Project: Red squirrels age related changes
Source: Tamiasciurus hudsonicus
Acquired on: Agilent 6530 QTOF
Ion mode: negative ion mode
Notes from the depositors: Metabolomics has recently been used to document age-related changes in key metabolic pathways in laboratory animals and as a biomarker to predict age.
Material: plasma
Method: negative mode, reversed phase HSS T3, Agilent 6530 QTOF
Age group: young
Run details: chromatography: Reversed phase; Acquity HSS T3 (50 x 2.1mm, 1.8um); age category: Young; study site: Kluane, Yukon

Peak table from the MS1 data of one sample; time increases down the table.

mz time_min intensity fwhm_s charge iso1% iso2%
496.213 23.31 1.9e3 3 - - -
449.181 23.31 1.9e3 4 - - -
614.397 23.31 1.7e3 4 1 44 57
721.500 23.31 1.4e3 3 1 43 -
482.235 23.32 7.4e3 3 1 40 -
355.285 23.32 7.1e3 3 1 26 -
438.207 23.32 3.1e3 3 - - -
345.257 23.32 2.0e3 3 1 28 38
587.431 23.32 1.9e3 5 - - -
472.206 23.32 1.9e3 4 1 36 36
746.513 23.32 1.2e3 2 - - -
311.292 23.33 3.7e3 2 - - -
459.216 23.33 2.0e3 4 - - -
441.253 23.33 1.4e3 6 - - -
433.233 23.34 2.1e3 4 - - -
255.232 23.34 2.0e3 36 - - -
844.567 23.34 1.6e3 5 1 52 -
159.947 23.34 1.2e3 8 - - -
862.556 23.34 7.3e3 76 1 50 13
348.949 23.35 1.2e3 4 - - -
650.440 23.36 4.4e3 3 1 38 -
816.541 23.36 2.4e3 7 1 49 -
929.538 23.36 1.9e3 61 1 78 -
850.536 23.37 1.4e3 7 1 53 -
860.564 23.38 5.6e3 6 - - -
928.556 23.38 1.3e3 7 - - -
589.447 23.39 3.8e3 4 1 44 -
348.953 23.39 1.2e3 6 - - -
205.840 23.40 1.4e3 21 - - -
134.864 23.41 2.4e3 4 - - -
102.950 23.43 2.6e3 24 - - -
335.294 23.44 2.1e3 3 - - -
954.542 23.44 1.6e3 35 - - -
842.552 23.44 1.5e3 14 1 63 -
297.279 23.45 4.7e3 3 1 28 -
888.572 23.45 1.3e3 38 1 53 -
595.372 23.45 2.6e3 3 1 37 37
385.311 23.45 1.6e3 3 - - -
884.558 23.45 1.5e3 11 - - -
457.234 23.45 1.4e3 20 - - -
192.928 23.46 3.5e3 38 - - -
102.947 23.46 2.6e3 6 - - -
226.978 23.46 1.4e3 54 - - -
583.374 23.47 3.2e3 3 - - -
421.408 23.47 1.4e3 12 - - -
604.469 23.47 1.3e3 3 - - -
585.377 23.47 1.2e3 4 - - -
593.409 23.48 2.1e3 3 1 46 -
705.518 23.48 1.8e3 3 - - -
740.503 23.48 1.7e3 2 - - -
716.488 23.51 2.6e3 4 - - -
638.439 23.51 2.3e3 5 1 49 -
553.335 23.51 1.4e3 3 - - -
171.948 23.52 1.3e3 19 - - -
102.950 23.54 2.3e3 6 - - -
146.924 23.55 3.8e3 38 - - -
627.400 23.55 2.2e3 4 1 48 48
611.430 23.55 2.2e3 5 1 43 -
637.432 23.55 1.8e3 3 - - -
740.521 23.55 1.3e3 17 - - -
221.903 23.55 1.2e3 16 - - -
555.442 23.56 2.1e3 10 - - -
361.311 23.56 1.3e3 4 - - -
355.323 23.56 1.2e3 3 - - -
597.359 23.57 5.0e3 3 1 32 37
607.389 23.57 2.3e3 3 1 45 48
134.892 23.58 4.5e3 8 - - -
449.312 23.58 1.6e3 22 - - -
485.281 23.58 1.2e3 13 - - -
846.581 23.60 3.2e3 4 1 42 24
761.542 23.60 1.2e3 5 - - -
433.235 23.60 2.6e3 29 - - -
184.899 23.60 1.4e3 25 - - -
934.609 23.60 1.2e3 3 - - -
497.340 23.61 4.1e3 3 1 36 37
778.567 23.61 2.4e3 4 1 49 -
461.364 23.61 2.1e3 4 - - -
132.940 23.61 2.1e3 13 - - -
462.370 23.61 1.9e3 4 1 43 -
381.338 23.61 1.6e3 4 - - -
732.560 23.61 1.5e3 3 1 48 -
184.898 23.61 1.3e3 22 - - -
751.556 23.61 1.3e3 4 1 60 30
568.364 23.61 1.2e3 8 - - -
136.893 23.62 4.5e3 54 1 15 -
768.540 23.62 4.0e3 4 1 57 48
381.332 23.62 1.3e3 4 - - -
145.926 23.63 2.3e3 47 - - -
316.941 23.63 1.3e3 13 - - -
736.515 23.63 1.2e3 2 - - -
813.663 23.64 1.4e3 3 - - -
569.381 23.65 1.2e3 3 - - -
567.387 23.65 2.3e3 3 - - -
577.420 23.65 1.3e3 4 1 37 -
709.506 23.66 3.6e3 4 1 36 50
787.523 23.66 3.1e3 4 1 60 -
449.195 23.66 2.0e3 4 1 31 69
498.228 23.66 1.8e3 3 - - -
430.195 23.66 1.4e3 3 - - -
484.251 23.67 7.6e3 4 - - -
134.889 23.67 3.8e3 9 - - -
459.227 23.67 3.6e3 3 1 28 46
749.544 23.67 3.1e3 4 1 73 37
440.223 23.67 2.9e3 3 - - -
485.260 23.67 2.8e3 3 - - -
489.216 23.67 2.4e3 38 - - -
379.281 23.67 2.4e3 3 - - -
474.221 23.67 1.5e3 4 - - -
457.233 23.67 1.3e3 14 - - -
855.510 23.67 1.2e3 4 1 58 -
482.333 23.69 1.4e3 31 - - -
348.950 23.70 1.8e3 16 - - -
294.182 23.70 1.7e3 22 - - -
194.925 23.70 1.6e3 32 - - -
132.938 23.70 1.6e3 12 - - -
160.843 23.70 1.6e3 8 - - -
132.869 23.71 2.8e3 50 - - -
182.900 23.71 1.9e3 33 - - -
568.359 23.71 1.6e3 6 - - -
221.904 23.71 1.3e3 7 - - -
652.455 23.72 6.0e3 4 1 45 -
642.428 23.72 1.3e3 4 - - -
752.544 23.73 3.3e3 4 1 47 41
596.293 23.73 2.2e3 32 1 36 -
513.337 23.73 1.9e3 3 - - -
845.569 23.73 1.4e3 9 1 67 -
337.311 23.74 5.9e3 4 1 29 -
510.265 23.74 2.1e3 4 1 36 -
840.537 23.74 1.9e3 5 1 53 -
493.358 23.74 1.2e3 20 - - -
523.363 23.74 1.2e3 3 - - -
557.455 23.75 1.8e3 7 1 52 -
483.329 23.75 1.5e3 24 - - -
481.330 23.75 2.8e3 38 - - -
102.948 23.75 2.3e3 3 - - -
718.503 23.75 2.3e3 3 - - -
764.532 23.75 2.0e3 5 - - -
497.339 23.75 1.5e3 4 - - -
735.520 23.76 6.9e3 4 1 42 47
881.525 23.76 3.6e3 4 1 40 17
772.553 23.76 3.2e3 4 1 59 22
803.509 23.76 2.1e3 4 1 54 50
813.538 23.77 7.4e3 4 1 47 -
557.458 23.77 1.8e3 14 1 50 -
949.509 23.77 1.4e3 5 1 66 -
871.514 23.77 1.2e3 3 - - -
653.386 23.78 3.2e3 3 1 50 46
509.345 23.78 2.1e3 3 - - -
428.187 23.78 1.4e3 15 - - -
844.571 23.79 2.2e3 8 - - -
822.531 23.79 2.1e3 9 1 76 -
906.618 23.79 1.9e3 4 1 73 -
348.948 23.79 1.9e3 4 - - -
896.584 23.80 1.4e3 3 1 55 54
818.554 23.80 4.4e3 4 1 49 17
755.546 23.80 2.1e3 4 1 56 46
606.487 23.80 1.7e3 4 - - -
765.575 23.81 7.4e3 3 1 50 -
621.437 23.81 3.5e3 4 1 47 -
148.931 23.81 2.0e3 22 - - -
750.531 23.82 4.9e3 4 1 48 51
611.409 23.82 3.6e3 3 1 46 49
760.559 23.82 3.4e3 4 1 59 -
209.921 23.82 1.3e3 27 - - -
595.289 23.83 7.4e3 28 - - -
174.956 23.83 4.9e3 85 1 13 -
207.924 23.84 2.7e3 30 - - -
325.308 23.84 2.4e3 4 - - -
164.925 23.85 1.7e3 31 - - -
866.517 23.85 2.3e3 6 1 63 -
788.505 23.85 2.0e3 6 1 48 -
348.953 23.86 2.0e3 5 - - -
255.231 23.86 1.3e3 4 - - -
723.524 23.87 7.5e3 5 1 52 45
869.526 23.87 3.9e3 4 1 54 22
791.510 23.87 3.1e3 4 1 49 39
937.512 23.87 1.9e3 5 1 52 22
763.559 23.88 3.7e3 4 1 40 -
363.327 23.89 1.5e3 4 - - -
606.487 23.90 2.0e3 3 - - -
119.908 23.91 5.0e3 15 - - -
165.895 23.91 2.8e3 15 - - -
128.950 23.91 2.6e3 7 - - -
110.976 23.91 2.1e3 6 - - -
121.905 23.91 1.9e3 16 - - -
616.515 23.91 1.4e3 3 1 46 -
771.557 23.91 1.2e3 5 - - -
294.182 23.92 1.9e3 6 - - -
179.055 23.92 1.3e3 16 - - -
248.961 23.93 6.3e3 14 - - -
134.864 23.93 3.1e3 21 - - -
316.944 23.93 2.5e3 6 - - -
102.949 23.93 2.0e3 8 - - -
384.935 23.93 1.5e3 10 - - -
310.931 23.93 1.4e3 6 - - -
378.920 23.93 1.2e3 6 - - -
351.186 23.94 2.6e3 4 - - -
863.559 23.94 2.5e3 5 - - -
180.900 23.94 2.0e3 6 - - -
126.881 23.94 1.7e3 6 - - -
